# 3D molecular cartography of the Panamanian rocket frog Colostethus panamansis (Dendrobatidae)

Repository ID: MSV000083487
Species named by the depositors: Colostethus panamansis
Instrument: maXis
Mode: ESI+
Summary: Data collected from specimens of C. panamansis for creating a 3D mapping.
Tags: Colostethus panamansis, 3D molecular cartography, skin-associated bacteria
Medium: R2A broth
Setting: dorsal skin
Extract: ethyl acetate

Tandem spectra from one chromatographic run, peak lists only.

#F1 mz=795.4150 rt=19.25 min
132.085[379]
145.101[356]
163.173[349]
174.107[352]
195.085[406]
235.124[364]
237.149[383]
304.102[391]
325.190[329]
327.238[341]
333.255[418]
357.192[509]
367.164[406]
454.153[406]
493.472[586]
517.378[360]
526.224[349]
551.562[337]
567.258[329]
705.445[536]
735.542[640]
749.437[1000]

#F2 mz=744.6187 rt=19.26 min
127.068[132]
151.169[79]
156.094[83]
164.028[241]
164.940[101]
173.115[128]
235.140[99]
245.114[161]
265.138[120]
302.148[124]
308.327[99]
339.332[183]
367.326[89]
375.281[80]
422.301[81]
424.190[89]
519.267[101]
577.583[99]
600.581[83]
603.609[1000]
604.616[450]
613.359[79]

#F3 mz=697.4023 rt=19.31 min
115.091[336]
137.075[342]
164.028[1000]
164.064[306]
213.103[306]
238.249[365]
250.036[319]
266.134[381]
290.240[410]
309.120[306]
309.355[316]
322.280[371]
355.185[375]
411.287[313]
446.124[300]
535.547[488]
552.577[443]
553.569[808]
557.530[652]
571.436[365]
596.438[306]
695.435[300]

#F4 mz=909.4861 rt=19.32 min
132.078[689]
168.077[697]
239.157[966]
320.218[714]
325.204[823]
391.338[790]
455.285[689]
527.331[756]
547.237[756]
563.578[764]
574.163[790]
599.440[1000]
605.576[748]
609.555[697]
735.491[815]
735.557[706]
739.543[756]
762.594[773]
820.503[907]
821.927[882]
856.674[731]
897.490[722]

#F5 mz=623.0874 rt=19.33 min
249.012[55]
269.970[67]
287.981[46]
290.962[47]
329.996[45]
331.996[197]
333.994[47]
352.002[109]
353.998[56]
374.007[47]
394.017[275]
396.012[61]
414.027[162]
416.024[128]
456.041[206]
458.044[62]
476.050[238]
478.047[459]
479.046[83]
540.071[1000]
541.072[99]
558.085[302]

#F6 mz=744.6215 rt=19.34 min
120.976[65]
145.079[71]
153.106[61]
194.100[64]
197.108[110]
226.176[60]
245.116[112]
247.280[79]
327.156[80]
337.214[60]
339.333[189]
366.168[63]
390.081[63]
426.198[62]
537.284[80]
603.609[1000]
604.616[344]
605.612[152]
613.328[71]
698.561[82]
710.504[66]
741.596[70]

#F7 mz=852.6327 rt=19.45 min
125.144[54]
142.121[57]
169.214[61]
188.115[112]
220.065[108]
239.262[120]
279.192[70]
293.122[52]
297.132[57]
323.244[51]
327.306[55]
350.221[61]
537.874[59]
547.539[50]
549.552[1000]
550.561[355]
551.559[70]
561.552[51]
736.566[59]
768.613[86]
769.637[65]
850.698[58]

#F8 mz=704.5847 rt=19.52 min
95.095[54]
109.114[59]
123.125[40]
135.133[45]
294.313[76]
561.558[234]
562.552[78]
563.570[1000]
564.574[472]
565.578[171]

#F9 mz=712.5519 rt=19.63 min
120.978[381]
121.116[149]
123.130[150]
164.026[770]
165.037[120]
175.056[76]
237.248[205]
247.269[101]
280.294[97]
311.296[77]
339.334[132]
549.558[452]
550.555[325]
551.561[287]
571.538[644]
572.543[291]
573.552[159]
575.575[1000]
589.550[96]
669.528[329]
670.523[102]
709.538[91]

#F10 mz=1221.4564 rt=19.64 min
223.093[79]
239.125[143]
285.049[76]
297.118[79]
299.097[326]
301.096[85]
355.110[1000]
356.115[303]
357.108[142]
359.073[210]
360.068[118]
371.146[747]
372.148[214]
373.146[199]
415.094[90]
429.143[414]
430.142[203]
431.143[187]
445.176[307]
446.167[92]
447.177[109]
448.177[61]

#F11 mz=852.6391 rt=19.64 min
114.081[58]
117.100[59]
129.066[65]
188.113[59]
220.061[100]
251.075[62]
291.160[65]
295.124[63]
299.098[59]
302.090[59]
313.311[65]
335.061[61]
342.182[60]
463.318[59]
515.370[64]
549.548[1000]
550.555[325]
551.555[62]
576.564[63]
734.549[70]
735.572[92]
850.725[57]

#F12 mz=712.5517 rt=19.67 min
95.093[83]
120.978[286]
127.161[87]
135.131[133]
161.149[88]
164.028[752]
209.106[140]
219.230[93]
295.186[105]
345.044[88]
365.182[97]
392.221[83]
414.263[142]
549.552[736]
550.556[209]
551.567[106]
571.537[672]
572.544[198]
573.554[221]
575.575[1000]
669.521[349]
670.525[167]

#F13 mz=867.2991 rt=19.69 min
120.023[73]
147.116[119]
165.089[61]
195.100[67]
304.090[63]
312.195[62]
318.210[67]
350.164[68]
383.235[76]
447.083[80]
493.278[64]
549.563[77]
550.559[69]
554.073[1000]
555.071[142]
556.061[61]
559.531[61]
561.559[66]
563.618[66]
642.148[64]
687.177[77]
850.315[83]

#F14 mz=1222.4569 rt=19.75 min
223.091[191]
225.070[111]
239.117[95]
285.042[75]
299.096[293]
300.098[92]
355.109[1000]
356.113[265]
357.109[184]
359.071[289]
360.069[117]
371.143[810]
372.147[214]
373.131[180]
415.085[75]
429.137[384]
430.138[163]
431.142[129]
445.169[347]
446.166[154]
447.163[114]
503.167[100]

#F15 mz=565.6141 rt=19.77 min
109.076[71]
111.058[78]
205.103[78]
229.071[75]
241.068[76]
253.138[72]
281.327[349]
282.313[889]
283.318[118]
284.327[101]
299.333[109]
300.345[113]
309.364[72]
310.344[1000]
311.351[154]
327.374[200]
452.209[71]
477.270[86]
508.491[72]
547.251[76]
563.409[101]
563.446[113]

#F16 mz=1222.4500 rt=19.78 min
223.093[199]
239.123[215]
297.126[108]
299.097[399]
300.100[177]
355.110[1000]
356.117[341]
357.107[241]
359.067[309]
360.065[133]
371.145[967]
372.143[372]
373.135[255]
415.083[120]
429.138[508]
430.143[402]
431.135[260]
445.172[289]
446.173[188]
447.163[131]
503.168[239]
519.198[100]

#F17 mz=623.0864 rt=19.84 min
269.968[81]
287.982[54]
289.975[63]
290.963[45]
331.992[171]
333.987[50]
352.000[141]
374.012[59]
394.020[262]
414.023[127]
416.023[149]
456.038[218]
458.039[71]
476.048[213]
478.045[400]
479.045[75]
540.069[1000]
541.074[139]
558.080[379]
559.086[44]

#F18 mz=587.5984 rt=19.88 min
107.097[556]
125.111[1000]
157.049[803]
193.085[606]
209.048[570]
211.105[570]
228.111[570]
229.054[570]
252.219[634]
253.185[563]
264.961[613]
287.188[669]
289.025[584]
289.071[599]
292.114[563]
367.099[563]
495.356[592]
545.340[634]
553.432[570]
558.086[606]
584.345[620]
584.559[634]

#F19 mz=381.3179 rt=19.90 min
112.089[221]
123.093[121]
126.116[175]
166.106[119]
168.117[138]
178.136[189]
180.120[335]
208.117[133]
225.179[300]
226.176[130]
232.100[333]
234.139[620]
236.154[139]
263.175[291]
265.184[148]
276.130[162]
279.207[169]
291.203[1000]
306.185[125]
318.254[162]
336.266[884]
337.276[300]

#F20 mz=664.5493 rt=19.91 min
109.105[81]
111.135[83]
137.148[139]
181.038[74]
231.049[67]
235.041[91]
259.149[77]
281.223[89]
286.284[84]
306.289[72]
311.315[71]
313.079[71]
379.262[68]
424.251[79]
439.266[90]
496.329[72]
523.533[1000]
524.538[173]
525.576[72]
622.115[70]
647.622[76]
651.373[82]

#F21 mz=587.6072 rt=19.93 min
137.081[487]
160.939[799]
163.101[591]
173.106[617]
197.095[507]
233.067[578]
239.089[526]
251.052[513]
277.200[623]
292.239[493]
296.332[682]
319.216[571]
325.200[597]
341.304[493]
363.362[799]
400.248[507]
401.256[669]
448.341[571]
491.021[520]
558.083[1000]
584.340[994]
585.601[792]

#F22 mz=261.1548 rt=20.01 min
95.061[524]
132.087[488]
136.104[488]
155.090[412]
160.106[624]
186.073[476]
189.111[759]
200.145[529]
201.105[465]
201.136[1000]
203.086[482]
214.242[482]
216.124[406]
247.149[424]
259.164[418]

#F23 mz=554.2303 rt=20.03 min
223.087[1000]
224.092[365]
225.069[996]
226.077[148]
251.072[107]
281.083[273]
281.962[115]
283.977[139]
285.040[283]
286.038[112]
297.119[146]
297.183[99]
299.095[741]
300.095[99]
301.094[125]
355.111[938]
356.117[243]
357.107[308]
371.144[151]
551.520[98]
551.702[328]
552.252[107]

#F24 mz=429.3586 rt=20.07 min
133.006[277]
137.107[297]
158.984[422]
161.034[642]
174.071[304]
175.057[473]
180.000[280]
186.151[321]
209.101[338]
211.119[334]
221.182[405]
224.906[287]
232.088[321]
251.059[297]
274.052[466]
298.194[446]
355.248[416]
371.214[277]
371.278[287]
409.326[389]
427.040[412]
427.358[1000]

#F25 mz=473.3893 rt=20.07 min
123.097[122]
134.055[149]
149.037[178]
175.052[208]
187.096[129]
195.131[114]
205.065[156]
209.057[216]
211.027[114]
218.956[136]
223.117[137]
229.082[117]
238.146[155]
263.063[113]
287.189[193]
353.206[111]
355.177[180]
360.161[139]
415.315[158]
423.815[148]
471.304[276]
471.388[1000]

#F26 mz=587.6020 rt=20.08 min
122.995[615]
176.095[1000]
190.950[715]
198.111[572]
201.149[559]
221.128[596]
222.044[547]
246.990[590]
251.067[807]
252.196[609]
267.127[715]
267.153[565]
283.148[584]
288.969[621]
305.198[596]
305.290[721]
310.030[634]
315.233[596]
381.246[677]
411.125[603]
455.058[584]
529.260[702]

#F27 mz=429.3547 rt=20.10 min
109.042[192]
109.116[209]
137.079[214]
158.984[676]
164.020[165]
168.133[253]
175.057[174]
177.041[207]
185.132[231]
199.059[174]
226.976[142]
231.127[151]
240.151[147]
240.170[170]
299.210[183]
311.067[167]
334.123[197]
374.156[156]
382.288[209]
392.344[167]
427.296[202]
427.352[1000]

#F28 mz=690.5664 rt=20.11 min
95.097[56]
131.028[71]
137.072[67]
158.983[100]
175.043[49]
176.083[67]
216.954[53]
226.978[122]
237.246[73]
239.263[61]
280.294[83]
282.311[56]
329.224[49]
335.245[50]
369.034[47]
463.089[51]
549.551[1000]
550.553[305]
551.563[166]
552.573[102]
643.261[51]
687.877[55]

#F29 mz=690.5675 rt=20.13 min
109.114[66]
124.136[86]
133.005[71]
138.073[69]
161.034[65]
175.049[85]
176.052[66]
176.086[69]
212.199[68]
216.947[194]
218.945[74]
226.976[564]
237.246[92]
251.053[103]
259.162[84]
348.353[68]
495.295[77]
549.552[1000]
550.555[402]
551.561[173]
603.049[90]
620.596[67]

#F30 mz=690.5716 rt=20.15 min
135.125[110]
137.114[77]
158.984[317]
164.018[75]
177.188[81]
179.126[91]
216.942[379]
217.947[97]
226.972[969]
234.146[75]
286.042[111]
296.932[78]
306.063[77]
313.307[88]
351.947[80]
420.929[71]
531.395[73]
549.546[1000]
550.541[380]
551.555[77]
552.586[80]
687.525[101]
